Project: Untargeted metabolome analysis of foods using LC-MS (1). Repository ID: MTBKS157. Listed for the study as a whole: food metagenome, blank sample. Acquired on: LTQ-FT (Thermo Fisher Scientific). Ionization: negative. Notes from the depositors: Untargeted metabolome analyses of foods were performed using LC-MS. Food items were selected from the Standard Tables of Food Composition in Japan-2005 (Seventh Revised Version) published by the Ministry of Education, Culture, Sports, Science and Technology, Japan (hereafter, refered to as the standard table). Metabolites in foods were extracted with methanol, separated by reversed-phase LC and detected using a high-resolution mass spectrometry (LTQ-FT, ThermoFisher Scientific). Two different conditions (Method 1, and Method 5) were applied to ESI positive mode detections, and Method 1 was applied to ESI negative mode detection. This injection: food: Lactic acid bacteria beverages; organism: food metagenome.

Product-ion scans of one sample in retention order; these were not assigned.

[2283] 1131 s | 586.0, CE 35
170.0,0.02
199.9,0.42
226.1,0.01
243.2,0.02
244.0,0.02
261.9,0.04
285.9,0.07
304.1,1.00
315.9,0.07
320.1,0.02
334.0,0.10
364.2,0.02
378.1,0.07
394.0,0.02
395.4,0.13
396.2,0.61
406.1,0.28
407.3,0.02
412.3,0.06
424.1,0.23
436.2,0.03
452.1,0.65
466.2,0.07
481.2,0.02
482.2,0.54
495.6,0.02
496.2,0.15
498.2,0.11
512.4,0.02
524.2,0.02
526.2,0.37
540.0,0.02
542.1,0.16
556.5,0.02
567.2,0.02
568.1,0.26

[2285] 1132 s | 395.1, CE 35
142.9,0.01
160.8,0.02
179.0,0.47
233.1,0.01
269.1,0.02
275.1,0.03
287.1,0.02
295.2,0.01
305.1,1.00
334.2,0.02
335.1,0.02
349.2,0.01
351.3,0.02
352.2,0.01
365.1,0.02
377.0,0.01

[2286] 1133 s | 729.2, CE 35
256.2,0.11
340.8,0.23
376.0,0.26
386.4,0.16
498.5,0.19
578.2,0.74
609.5,0.15
612.4,0.67
631.1,0.21
638.1,0.39
638.9,0.50
711.3,1.00

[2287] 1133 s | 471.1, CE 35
160.8,0.10
179.1,0.09
191.1,0.01
262.8,0.02
308.6,0.02
323.3,0.02
341.2,1.00
342.2,0.07
380.7,0.01
387.2,0.02
389.5,0.02
395.3,0.01
425.1,0.11
453.1,0.02

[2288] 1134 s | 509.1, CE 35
167.0,1.00
328.2,0.03
329.0,0.04
347.0,0.02
383.2,0.03
389.2,0.02
419.0,0.06
421.6,0.01
490.2,0.01

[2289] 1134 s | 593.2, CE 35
179.1,0.06
221.1,0.06
232.9,0.05
251.2,1.00
280.9,0.05
311.4,0.04
323.2,0.07
341.1,0.47
366.8,0.01
383.3,0.02
425.0,0.14
431.0,0.01
438.2,0.01
443.0,0.03
484.8,0.02
503.1,0.92
503.8,0.02
533.4,0.04
546.2,0.02
547.4,0.02
548.1,0.02
574.3,0.01
583.9,0.02

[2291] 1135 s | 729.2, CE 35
305.2,0.21
327.8,0.07
385.3,0.12
386.3,0.43
387.1,0.44
406.4,0.26
413.5,0.10
541.7,0.15
556.1,0.06
572.7,0.16
584.9,0.09
597.4,0.10
612.4,0.25
639.2,0.23
669.7,1.00
682.9,0.34
693.1,0.19
708.1,0.39
711.3,0.52

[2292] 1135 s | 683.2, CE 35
341.2,1.00
491.0,0.02
511.4,0.01

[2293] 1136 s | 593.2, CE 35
179.0,0.09
221.1,0.01
233.1,0.03
251.1,0.87
323.1,0.07
340.4,0.06
341.1,0.31
412.3,0.02
413.0,0.02
424.9,0.12
431.2,0.04
442.5,0.01
476.4,0.03
485.1,0.03
503.1,1.00
533.3,0.02
538.3,0.01
562.1,0.02
574.3,0.03
575.0,0.02
583.6,0.03

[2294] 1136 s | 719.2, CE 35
251.3,0.20
263.0,0.09
281.2,0.11
339.4,0.12
376.4,0.12
377.4,0.37
492.1,0.18
527.3,0.27
538.1,0.42
539.6,0.17
547.9,0.43
557.2,0.10
573.2,0.20
586.8,0.05
598.9,0.47
629.2,1.00
637.8,0.23
659.2,0.39
701.2,0.05

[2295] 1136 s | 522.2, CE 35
161.0,0.04
179.1,0.03
341.2,1.00

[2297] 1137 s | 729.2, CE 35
223.2,0.20
326.1,0.17
341.4,0.22
385.3,0.43
386.1,0.31
387.0,0.31
442.9,1.00
503.4,0.42
544.5,0.91
567.0,0.22
578.8,0.36
588.5,0.43
630.6,0.51
639.3,0.66
664.9,0.09
680.2,0.52
683.9,0.34
698.7,0.75
711.1,0.47

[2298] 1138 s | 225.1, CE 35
165.1,0.01
178.9,1.00
181.0,0.01
207.0,0.02

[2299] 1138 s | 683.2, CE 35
341.2,1.00
592.1,0.01
593.4,0.02

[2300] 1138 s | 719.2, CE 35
233.0,0.09
275.4,0.06
377.1,1.00
437.2,0.20
527.3,0.42
590.2,0.30
611.1,0.11
619.9,0.51
629.0,0.35
645.8,0.73
646.6,0.12
700.8,0.13

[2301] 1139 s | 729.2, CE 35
507.5,0.08
508.1,0.12
549.1,0.05
563.8,0.08
581.7,0.06
614.3,0.03
625.0,0.04
640.0,1.00
666.2,0.08
671.8,0.03
684.8,0.06
694.0,0.03
699.1,0.13

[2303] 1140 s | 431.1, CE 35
161.1,0.05
179.0,0.02
341.2,1.00

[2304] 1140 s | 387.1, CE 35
161.1,0.02
341.2,1.00

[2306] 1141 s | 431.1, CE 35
161.1,0.03
179.1,0.01
341.1,1.00
342.1,0.02

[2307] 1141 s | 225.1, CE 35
165.0,0.01
178.9,1.00

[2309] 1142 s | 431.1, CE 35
161.0,0.05
179.0,0.02
341.1,1.00

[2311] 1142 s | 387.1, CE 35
161.0,0.03
341.1,1.00

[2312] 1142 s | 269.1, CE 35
88.9,0.50
113.0,0.01
118.9,0.03
130.9,0.02
143.1,0.05
161.0,0.05
178.9,1.00
251.0,0.01

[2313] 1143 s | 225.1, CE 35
179.0,1.00
207.1,0.01

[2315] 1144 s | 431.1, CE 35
161.1,0.05
179.0,0.03
341.1,1.00

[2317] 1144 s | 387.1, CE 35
161.1,0.02
341.1,1.00

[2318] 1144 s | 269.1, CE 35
88.9,0.41
112.9,0.01
118.9,0.03
131.0,0.01
143.0,0.04
161.0,0.05
179.0,1.00

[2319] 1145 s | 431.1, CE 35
161.0,0.03
179.0,0.01
341.1,1.00
342.2,0.16

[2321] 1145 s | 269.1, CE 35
88.9,0.46
100.9,0.01
113.0,0.01
119.0,0.03
131.0,0.01
143.0,0.04
149.0,0.01
160.9,0.06
179.0,1.00

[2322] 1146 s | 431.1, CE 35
161.1,0.03
179.0,0.01
341.2,1.00
342.1,0.05
